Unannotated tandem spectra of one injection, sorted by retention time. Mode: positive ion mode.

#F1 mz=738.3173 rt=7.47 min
| Mass | Abund |
| :--- | :--- |
| 738.3151 | 999 |
| 230.0598 | 585 |
| 184.0544 | 263 |
| 142.0435 | 243 |
| 86.0962 | 47 |

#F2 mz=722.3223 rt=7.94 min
| Mass | Abund |
| :--- | :--- |
| 722.3206 | 999 |
| 230.0594 | 536 |
| 184.0541 | 200 |
| 142.0434 | 181 |
| 86.0960 | 46 |

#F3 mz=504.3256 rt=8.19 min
| Mass | Abund |
| :--- | :--- |
| 235.1187 | 999 |
| 125.0957 | 95 |
| 110.0711 | 183 |
| 86.0968 | 115 |
| 70.0655 | 46 |

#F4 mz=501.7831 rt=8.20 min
| Mass | Abund |
| :--- | :--- |
| 501.7827 | 537 |
| 235.1190 | 999 |
| 125.0962 | 79 |
| 86.0964 | 125 |

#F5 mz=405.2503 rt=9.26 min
| Mass | Abund |
| :--- | :--- |
| 405.2505 | 357 |
| 387.2391 | 95 |
| 138.0481 | 56 |
| 137.0458 | 999 |
| 136.0617 | 598 |
| 125.0962 | 44 |
| 119.0353 | 23 |
| 107.0860 | 22 |
| 97.1014 | 54 |

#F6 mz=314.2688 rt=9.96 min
| Mass | Abund |
| :--- | :--- |
| 314.2686 | 126 |
| 172.1339 | 24 |
| 114.1276 | 999 |

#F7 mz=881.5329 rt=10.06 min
| Mass | Abund |
| :--- | :--- |
| 881.5316 | 999 |
| 863.5226 | 95 |
| 519.3552 | 157 |
| 448.3168 | 167 |
| 376.2639 | 38 |
| 210.9577 | 30 |
| 128.0708 | 33 |

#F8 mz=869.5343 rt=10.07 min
| Mass | Abund |
| :--- | :--- |
| 869.5328 | 999 |
| 851.5222 | 90 |
| 679.4393 | 42 |
| 507.3556 | 176 |
| 436.3168 | 203 |
| 358.2856 | 34 |
| 262.1178 | 30 |
| 191.1026 | 22 |
| 148.0875 | 27 |

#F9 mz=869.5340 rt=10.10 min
| Mass | Abund |
| :--- | :--- |
| 869.5320 | 999 |
| 851.5214 | 107 |
| 679.4377 | 40 |
| 507.3535 | 183 |
| 489.3435 | 44 |
| 436.3173 | 211 |
| 376.2947 | 37 |
| 358.2844 | 30 |
| 280.1281 | 22 |
| 262.1172 | 31 |
| 226.1181 | 24 |
| 191.0825 | 22 |
| 128.0702 | 35 |

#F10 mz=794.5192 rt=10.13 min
| Mass | Abund |
| :--- | :--- |
| 419.2647 | 999 |
| 401.2549 | 506 |
| 137.0456 | 570 |
| 114.1277 | 25 |

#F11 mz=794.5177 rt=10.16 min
| Mass | Abund |
| :--- | :--- |
| 419.2649 | 999 |
| 401.2544 | 498 |
| 137.0456 | 475 |

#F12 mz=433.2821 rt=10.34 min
| Mass | Abund |
| :--- | :--- |
| 433.2805 | 334 |
| 152.0566 | 122 |
| 137.0456 | 999 |
| 112.0759 | 51 |
| 70.0645 | 40 |

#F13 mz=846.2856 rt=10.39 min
| Mass | Abund |
| :--- | :--- |
| 846.2834 | 314 |
| 844.2852 | 274 |
| 829.2565 | 92 |
| 827.2590 | 94 |
| 459.2556 | 859 |
| 457.1107 | 68 |
| 360.1874 | 76 |
| 329.1456 | 75 |
| 304.9992 | 93 |
| 303.0011 | 103 |
| 246.1442 | 123 |
| 229.0923 | 102 |
| 224.0831 | 65 |
| 214.1184 | 168 |
| 210.9573 | 868 |
| 208.9591 | 999 |
| 196.0879 | 61 |
| 186.9575 | 47 |
| 184.9602 | 57 |
| 138.0550 | 52 |
| 131.0487 | 357 |
| 72.0809 | 75 |

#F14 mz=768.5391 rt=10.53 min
| Mass | Abund |
| :--- | :--- |
| 398.2408 | 388 |
| 393.2857 | 365 |
| 376.2590 | 999 |

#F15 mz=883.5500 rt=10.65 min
| Mass | Abund |
| :--- | :--- |
| 883.5487 | 999 |
| 865.5411 | 114 |
| 521.3699 | 164 |
| 450.3333 | 174 |
| 390.0036 | 73 |
| 262.1185 | 22 |
| 191.0813 | 15 |
| 148.0869 | 28 |

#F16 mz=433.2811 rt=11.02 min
| Mass | Abund |
| :--- | :--- |
| 433.2809 | 323 |
| 139.0498 | 120 |
| 137.0454 | 999 |
| 112.0752 | 24 |
| 97.1015 | 34 |

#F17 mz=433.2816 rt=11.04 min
| Mass | Abund |
| :--- | :--- |
| 433.2815 | 320 |
| 139.0498 | 131 |
| 137.0457 | 999 |
| 97.1009 | 32 |
| 70.0651 | 25 |

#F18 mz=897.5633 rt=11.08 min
| Mass | Abund |
| :--- | :--- |
| 897.5637 | 999 |
| 879.5514 | 106 |
| 707.4667 | 50 |
| 535.3840 | 149 |
| 464.3477 | 154 |
| 386.3144 | 21 |
| 128.0707 | 35 |

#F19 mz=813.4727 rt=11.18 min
| Mass | Abund |
| :--- | :--- |
| 511.2795 | 999 |
| 493.2695 | 93 |
| 420.2204 | 112 |
| 303.1989 | 743 |
| 271.1720 | 387 |
| 246.0764 | 106 |
| 229.1586 | 53 |
| 208.0607 | 77 |
| 126.0177 | 41 |
| 100.0394 | 55 |

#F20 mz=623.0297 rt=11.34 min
| Mass | Abund |
| :--- | :--- |
| 540.0055 | 736 |
| 455.9893 | 248 |
| 393.9703 | 381 |
| 351.9610 | 190 |
| 331.9529 | 239 |
| 325.1815 | 999 |
| 303.1965 | 118 |
| 289.9432 | 148 |
| 125.9917 | 93 |

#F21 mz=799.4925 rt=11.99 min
| Mass | Abund |
| :--- | :--- |
| 495.2852 | 999 |
| 477.2753 | 233 |
| 459.2644 | 46 |
| 321.1835 | 29 |
| 305.2143 | 382 |
| 273.1882 | 303 |
| 251.1795 | 24 |
| 247.1069 | 44 |
| 229.1585 | 170 |
| 183.0760 | 71 |
| 165.0648 | 45 |
| 145.0647 | 31 |
| 139.0865 | 70 |
| 107.0495 | 50 |

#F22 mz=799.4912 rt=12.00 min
| Mass | Abund |
| :--- | :--- |
| 495.2845 | 999 |
| 477.2747 | 274 |
| 459.2642 | 63 |
| 305.2140 | 411 |
| 279.1725 | 51 |
| 273.1884 | 325 |
| 248.0907 | 28 |
| 230.1622 | 34 |
| 229.1589 | 177 |
| 183.0760 | 91 |
| 173.0948 | 25 |
| 165.0658 | 50 |
| 145.0643 | 26 |
| 139.0864 | 50 |
| 122.0601 | 29 |
| 107.0490 | 43 |

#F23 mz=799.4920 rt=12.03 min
| Mass | Abund |
| :--- | :--- |
| 495.2845 | 999 |
| 477.2747 | 289 |
| 459.2637 | 73 |
| 441.2533 | 21 |
| 321.1855 | 33 |
| 305.2145 | 410 |
| 279.1744 | 51 |
| 273.1877 | 341 |
| 251.1786 | 29 |
| 247.1071 | 29 |
| 230.1629 | 36 |
| 229.1584 | 243 |
| 183.0762 | 77 |
| 165.0651 | 53 |
| 145.0648 | 27 |
| 139.0867 | 47 |
| 123.1163 | 38 |
| 109.1010 | 24 |
| 107.0490 | 62 |

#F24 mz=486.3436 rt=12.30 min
| Mass | Abund |
| :--- | :--- |
| 486.3423 | 298 |
| 148.0612 | 188 |
| 136.0615 | 999 |
| 97.1024 | 26 |

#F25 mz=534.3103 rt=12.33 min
| Mass | Abund |
| :--- | :--- |
| 534.3098 | 511 |
| 248.0969 | 130 |
| 182.0491 | 999 |
| 81.0709 | 32 |

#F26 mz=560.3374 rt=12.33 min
| Mass | Abund |
| :--- | :--- |
| 428.2816 | 145 |
| 291.1927 | 999 |
| 179.0377 | 59 |
| 133.0604 | 199 |
| 86.0600 | 40 |

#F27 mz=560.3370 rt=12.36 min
| Mass | Abund |
| :--- | :--- |
| 428.2821 | 160 |
| 291.1928 | 999 |
| 179.0365 | 39 |
| 133.0607 | 190 |
| 86.0594 | 24 |

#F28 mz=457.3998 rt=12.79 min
| Mass | Abund |
| :--- | :--- |
| 457.3988 | 999 |
| 116.0701 | 501 |
| 74.0232 | 43 |
| 70.0656 | 164 |

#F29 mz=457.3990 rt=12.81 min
| Mass | Abund |
| :--- | :--- |
| 457.3995 | 999 |
| 116.0706 | 470 |
| 112.0754 | 54 |
| 88.0754 | 41 |
| 70.0652 | 141 |

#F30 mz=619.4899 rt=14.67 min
| Mass | Abund |
| :--- | :--- |
| 323.2750 | 27 |
| 322.2708 | 228 |
| 321.2398 | 999 |

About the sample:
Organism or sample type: Pseudoalteromonas
Mass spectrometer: impact II
Sample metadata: extract: Lyophilized; strain: DL2-H1; medium: agar
Project: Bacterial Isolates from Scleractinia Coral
